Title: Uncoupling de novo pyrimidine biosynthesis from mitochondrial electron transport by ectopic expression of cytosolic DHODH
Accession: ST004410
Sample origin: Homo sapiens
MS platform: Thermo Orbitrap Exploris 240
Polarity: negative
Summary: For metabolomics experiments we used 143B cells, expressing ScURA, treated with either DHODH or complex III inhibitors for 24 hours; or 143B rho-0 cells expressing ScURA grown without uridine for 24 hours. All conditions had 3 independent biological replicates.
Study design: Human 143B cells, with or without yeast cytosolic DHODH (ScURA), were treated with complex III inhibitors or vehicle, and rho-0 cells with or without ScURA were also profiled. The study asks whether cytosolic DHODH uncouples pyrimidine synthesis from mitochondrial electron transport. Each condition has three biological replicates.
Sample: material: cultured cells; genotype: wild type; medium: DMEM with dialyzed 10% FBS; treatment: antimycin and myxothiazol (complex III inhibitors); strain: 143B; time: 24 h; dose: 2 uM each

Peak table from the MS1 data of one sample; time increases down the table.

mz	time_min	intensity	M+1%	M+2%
550.744	14.78	2.9e5	-	-
718.684	14.78	2.6e5	-	-
632.728	14.78	2.5e5	-	-
688.701	14.78	2.4e5	-	-
238.898	14.78	2.2e5	-	-
358.868	14.78	1.7e5	-	-
532.772	14.80	1.1e6	-	-
304.870	14.80	8.6e5	-	-
548.746	14.80	8.3e5	-	-
320.843	14.80	7.0e5	-	-
586.702	14.80	5.3e5	-	-
396.825	14.80	4.8e5	-	-
564.720	14.80	3.8e5	-	-
442.781	14.80	3.2e5	-	-
462.797	14.80	2.8e5	-	-
119.002	14.80	2.3e5	-	-
670.684	14.80	2.0e5	-	-
156.914	14.80	1.9e5	-	-
96.989	14.80	1.5e5	-	-
570.728	14.82	1.8e6	-	-
198.905	14.82	1.5e6	-	-
154.915	14.82	1.3e6	-	-
400.789	14.82	5.8e5	-	-
480.737	14.82	5.2e5	-	-
520.730	14.82	4.7e5	-	-
692.666	14.82	4.7e5	-	-
216.916	14.82	4.2e5	-	-
74.968	14.82	3.6e5	-	-
404.825	14.82	3.4e5	-	-
360.835	14.82	3.4e5	-	-
172.926	14.82	2.8e5	-	-
677.692	14.82	2.7e5	-	-
509.758	14.82	2.6e5	-	-
729.674	14.82	2.6e5	-	-
336.818	14.82	2.5e5	-	-
387.820	14.82	2.4e5	-	-
800.629	14.82	2.0e5	-	-
356.832	14.82	2.0e5	-	-
457.776	14.82	2.0e5	-	-
139.945	14.82	1.3e5	-	-
